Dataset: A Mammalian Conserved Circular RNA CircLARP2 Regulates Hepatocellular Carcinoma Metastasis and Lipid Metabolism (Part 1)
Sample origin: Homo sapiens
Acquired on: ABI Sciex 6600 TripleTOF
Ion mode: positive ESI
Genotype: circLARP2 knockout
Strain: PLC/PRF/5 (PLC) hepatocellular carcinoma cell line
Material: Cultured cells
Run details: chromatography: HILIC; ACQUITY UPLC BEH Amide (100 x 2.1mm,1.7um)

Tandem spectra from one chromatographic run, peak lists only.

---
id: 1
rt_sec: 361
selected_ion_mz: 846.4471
mz_array: [164.020, 786.159, 843.486, 846.452]
intensity_array: [12, 12, 12, 100]

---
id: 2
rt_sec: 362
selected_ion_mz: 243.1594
mz_array: [58.066, 59.073, 82.062, 84.042, 111.059, 122.062, 122.073, 123.075, 123.085, 156.062, 243.162]
intensity_array: [20, 20, 20, 20, 20, 20, 100, 20, 20, 40, 60]

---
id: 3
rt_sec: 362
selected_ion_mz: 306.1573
mz_array: [70.065, 120.000, 164.024, 164.034, 165.033, 175.113, 176.064]
intensity_array: [33, 33, 33, 33, 100, 33, 33]

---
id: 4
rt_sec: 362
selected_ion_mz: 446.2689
mz_array: [62.982, 86.095, 104.067, 120.003, 120.068, 164.024, 225.169, 261.042, 270.187, 305.053, 305.068, 305.082, 327.077, 327.100, 375.210, 375.229, 375.240, 402.089, 428.256, 429.219, 429.254]
intensity_array: [7, 4, 4, 27, 4, 100, 4, 4, 4, 11, 22, 18, 4, 7, 4, 11, 7, 4, 4, 4, 7]

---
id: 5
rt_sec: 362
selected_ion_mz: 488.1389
mz_array: [86.092, 144.928, 164.022, 184.941, 204.095, 205.080, 406.142, 429.067, 446.282]
intensity_array: [50, 50, 50, 50, 100, 50, 100, 50, 50]

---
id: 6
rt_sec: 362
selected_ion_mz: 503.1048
mz_array: [186.066, 221.014, 327.092, 362.050, 406.123, 406.148]
intensity_array: [50, 50, 50, 50, 100, 100]

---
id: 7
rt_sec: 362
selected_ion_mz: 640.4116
mz_array: [164.025, 622.256, 622.274, 623.207, 623.242]
intensity_array: [50, 100, 50, 100, 100]

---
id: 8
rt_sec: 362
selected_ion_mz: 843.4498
mz_array: [245.130, 552.297, 653.367, 701.376, 736.425, 807.419, 825.419, 825.463]
intensity_array: [50, 50, 50, 50, 100, 50, 50, 50]

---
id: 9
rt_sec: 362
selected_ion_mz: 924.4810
mz_array: [761.366, 769.429, 805.089]
intensity_array: [100, 100, 100]

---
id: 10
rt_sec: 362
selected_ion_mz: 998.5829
mz_array: [998.364, 998.493, 998.546, 998.679, 998.750, 998.804, 998.888, 999.004]
intensity_array: [16, 33, 100, 16, 25, 8, 8, 16]

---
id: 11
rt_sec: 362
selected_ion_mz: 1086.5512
mz_array: [1083.194, 1086.559]
intensity_array: [11, 100]

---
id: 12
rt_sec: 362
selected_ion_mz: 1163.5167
mz_array: [1159.914]
intensity_array: [100]

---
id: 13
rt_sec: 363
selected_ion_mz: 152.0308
mz_array: [58.067, 60.079]
intensity_array: [100, 50]

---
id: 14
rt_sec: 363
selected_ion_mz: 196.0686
mz_array: [57.038, 58.995, 67.984, 69.998, 72.082, 74.005, 87.031, 89.004, 94.926, 137.041, 150.056]
intensity_array: [100, 50, 50, 50, 50, 50, 50, 100, 50, 50, 50]

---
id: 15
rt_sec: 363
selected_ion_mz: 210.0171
mz_array: [40.963, 57.038, 72.081, 80.047, 84.078, 96.080, 96.087, 118.999]
intensity_array: [33, 33, 100, 33, 33, 67, 33, 33]

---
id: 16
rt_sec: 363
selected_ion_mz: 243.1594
mz_array: [58.063, 60.054, 81.044, 84.083, 86.092, 110.072, 111.068, 122.069, 123.080, 126.087, 156.053, 198.099, 231.168, 243.156]
intensity_array: [67, 33, 67, 67, 33, 67, 33, 67, 67, 33, 67, 33, 33, 100]

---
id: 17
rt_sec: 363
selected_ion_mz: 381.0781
mz_array: [222.007, 240.022, 249.108, 276.081, 308.075]
intensity_array: [100, 100, 100, 100, 100]

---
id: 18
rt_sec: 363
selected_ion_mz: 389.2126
mz_array: [70.071, 116.072, 128.952, 141.982, 158.086, 164.026, 172.097, 172.112, 175.115, 189.127, 189.138, 238.984, 239.004, 248.027, 259.148, 283.024, 292.124, 319.156]
intensity_array: [100, 33, 33, 67, 33, 33, 33, 100, 33, 33, 33, 33, 100, 33, 33, 33, 33, 33]

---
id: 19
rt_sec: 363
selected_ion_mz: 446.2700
mz_array: [70.066, 112.081, 119.999, 157.106, 164.027, 225.174, 253.159, 253.174, 270.182, 288.203, 305.058, 327.077, 327.100, 342.025, 358.194, 358.223, 375.210, 375.240, 375.251, 411.213, 429.251, 446.273]
intensity_array: [8, 4, 12, 8, 100, 12, 4, 4, 4, 4, 21, 12, 4, 4, 4, 8, 8, 12, 8, 4, 12, 80]

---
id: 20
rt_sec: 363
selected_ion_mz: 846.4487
mz_array: [846.129, 846.322, 846.371, 846.444, 846.661, 846.833, 846.849]
intensity_array: [7, 14, 21, 100, 14, 7, 7]

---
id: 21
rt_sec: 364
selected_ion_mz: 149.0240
mz_array: [45.023, 75.009, 86.048]
intensity_array: [100, 100, 100]

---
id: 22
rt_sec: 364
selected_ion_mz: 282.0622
mz_array: [200.022]
intensity_array: [100]

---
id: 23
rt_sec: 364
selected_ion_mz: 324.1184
mz_array: [104.107, 265.037]
intensity_array: [100, 100]

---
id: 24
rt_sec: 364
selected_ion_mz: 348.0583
mz_array: [86.094, 144.924, 197.948, 216.030]
intensity_array: [33, 100, 33, 33]

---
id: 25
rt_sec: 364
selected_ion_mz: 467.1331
mz_array: [126.061, 182.053, 335.092, 408.087, 449.119, 467.137]
intensity_array: [15, 15, 15, 15, 15, 100]

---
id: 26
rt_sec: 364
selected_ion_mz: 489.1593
mz_array: [180.002, 207.012, 243.094, 369.100]
intensity_array: [100, 100, 100, 100]

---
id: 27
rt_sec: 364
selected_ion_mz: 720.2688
mz_array: [164.025, 180.004, 438.159, 720.273]
intensity_array: [40, 20, 20, 100]

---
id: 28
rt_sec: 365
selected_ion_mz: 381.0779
mz_array: [164.033, 182.015, 209.974, 232.983, 240.034, 308.084]
intensity_array: [50, 50, 50, 50, 100, 50]

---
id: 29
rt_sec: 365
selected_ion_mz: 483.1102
mz_array: [180.004]
intensity_array: [100]

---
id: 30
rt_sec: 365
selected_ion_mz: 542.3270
mz_array: [70.062, 86.092, 136.064, 164.031, 195.072, 212.101, 280.168, 307.187, 324.113, 325.178, 331.240, 379.189, 379.208, 396.224, 396.238, 428.270, 428.288, 524.283, 524.332, 542.326]
intensity_array: [11, 11, 11, 11, 11, 22, 11, 22, 11, 22, 22, 22, 11, 22, 11, 11, 11, 11, 22, 100]

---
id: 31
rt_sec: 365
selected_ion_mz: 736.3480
mz_array: [164.036, 180.004, 341.185, 736.356]
intensity_array: [6, 6, 6, 100]

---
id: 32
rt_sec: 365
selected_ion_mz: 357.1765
mz_array: [107.061, 109.076, 128.951, 136.058, 136.074, 136.084, 138.104, 165.114, 181.099, 208.099, 225.131, 250.103, 297.182, 340.148, 357.181]
intensity_array: [12, 12, 12, 12, 25, 77, 12, 12, 37, 25, 100, 25, 12, 12, 25]

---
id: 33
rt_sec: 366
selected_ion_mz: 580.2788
mz_array: [291.137, 439.124, 452.161, 452.194]
intensity_array: [50, 50, 100, 50]

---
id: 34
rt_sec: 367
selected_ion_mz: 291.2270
mz_array: [44.047, 45.034, 58.064, 60.076, 60.085, 62.980, 74.064, 87.047, 87.056, 98.055, 120.006, 130.083, 144.075, 144.921, 146.116, 150.018, 159.029, 164.027]
intensity_array: [5, 9, 5, 14, 14, 9, 9, 23, 5, 5, 36, 5, 5, 5, 100, 23, 5, 61]

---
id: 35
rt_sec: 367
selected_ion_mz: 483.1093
mz_array: [158.009, 465.141]
intensity_array: [100, 100]

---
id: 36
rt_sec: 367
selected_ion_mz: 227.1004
mz_array: [93.041, 110.070, 223.994, 224.007]
intensity_array: [25, 100, 25, 25]

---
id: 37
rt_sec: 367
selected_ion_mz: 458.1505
mz_array: [70.062, 180.004, 255.060, 255.083, 287.933, 339.047, 361.088]
intensity_array: [50, 50, 50, 50, 50, 100, 50]

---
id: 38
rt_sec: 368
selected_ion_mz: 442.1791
mz_array: [59.056, 142.046, 144.070, 195.078, 221.087, 226.052, 226.083, 239.093, 239.121, 244.070, 244.088, 255.146, 299.128, 306.036, 314.977, 322.122, 323.051, 323.069, 323.079, 329.144, 344.055, 345.121, 424.145]
intensity_array: [4, 13, 4, 13, 13, 8, 13, 45, 13, 8, 8, 4, 8, 4, 4, 4, 8, 8, 4, 4, 8, 100, 4]

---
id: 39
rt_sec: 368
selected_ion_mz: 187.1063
mz_array: [70.062, 74.027, 103.030, 124.001, 170.075]
intensity_array: [100, 50, 50, 100, 50]

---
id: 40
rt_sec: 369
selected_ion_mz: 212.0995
mz_array: [45.030, 95.059, 106.036, 137.058, 166.084, 167.068]
intensity_array: [100, 100, 100, 100, 100, 100]

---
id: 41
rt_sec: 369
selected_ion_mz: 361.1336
mz_array: [70.064, 81.070, 81.077, 84.077, 85.030, 116.051, 129.098, 136.043, 136.058, 145.046, 146.048, 164.058, 196.069, 205.066, 211.086, 215.958, 226.086, 229.083, 235.066, 242.072, 257.089, 270.111, 298.118, 315.124, 316.090, 316.105, 316.120, 344.112]
intensity_array: [40, 20, 20, 20, 40, 20, 20, 20, 40, 20, 20, 20, 20, 20, 100, 20, 20, 20, 20, 20, 20, 20, 40, 40, 20, 20, 20, 40]

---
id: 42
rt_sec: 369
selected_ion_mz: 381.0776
mz_array: [128.951, 180.010, 182.031, 240.015, 240.032, 249.124]
intensity_array: [50, 50, 100, 50, 50, 50]

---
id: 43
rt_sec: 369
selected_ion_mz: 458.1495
mz_array: [128.944, 156.071, 164.024, 280.090, 339.024, 339.040]
intensity_array: [50, 50, 50, 50, 100, 100]

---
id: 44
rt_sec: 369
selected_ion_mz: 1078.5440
mz_array: [1048.581, 1075.116, 1075.162, 1075.194, 1075.240, 1075.282, 1078.551]
intensity_array: [1, 1, 1, 1, 1, 1, 100]

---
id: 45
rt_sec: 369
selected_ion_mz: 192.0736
mz_array: [84.041]
intensity_array: [100]

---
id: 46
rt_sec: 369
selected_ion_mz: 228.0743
mz_array: [40.962, 84.078, 96.051]
intensity_array: [100, 100, 100]

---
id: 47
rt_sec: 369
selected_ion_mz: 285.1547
mz_array: [109.075, 119.060, 136.089, 153.108, 178.099]
intensity_array: [4, 4, 100, 41, 3]

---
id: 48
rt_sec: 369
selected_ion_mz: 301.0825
mz_array: [70.062, 132.072, 136.081, 136.091, 152.023, 152.033, 152.080, 169.116, 172.040, 181.099, 256.049, 256.065]
intensity_array: [33, 33, 67, 33, 33, 67, 33, 67, 33, 33, 33, 100]

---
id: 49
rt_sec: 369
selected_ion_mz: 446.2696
mz_array: [164.027, 178.017, 211.114, 211.135, 219.121, 228.138, 228.150, 279.190, 305.053, 305.073, 307.178, 313.214, 313.231, 327.087, 358.191, 359.227, 428.259, 429.263, 446.265]
intensity_array: [25, 6, 19, 12, 6, 6, 12, 6, 6, 12, 6, 6, 6, 6, 6, 6, 12, 6, 100]

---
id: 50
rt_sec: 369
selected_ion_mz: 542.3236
mz_array: [258.120, 325.181, 396.236, 428.276, 428.297, 446.288, 524.310, 525.282, 525.304, 542.326]
intensity_array: [28, 14, 28, 14, 14, 14, 14, 14, 14, 100]

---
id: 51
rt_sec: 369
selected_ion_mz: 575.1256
mz_array: [160.049, 176.065, 195.016, 217.062, 241.024, 241.039, 295.074, 317.098, 370.105, 416.098, 418.092]
intensity_array: [67, 33, 33, 33, 100, 100, 67, 33, 67, 100, 33]
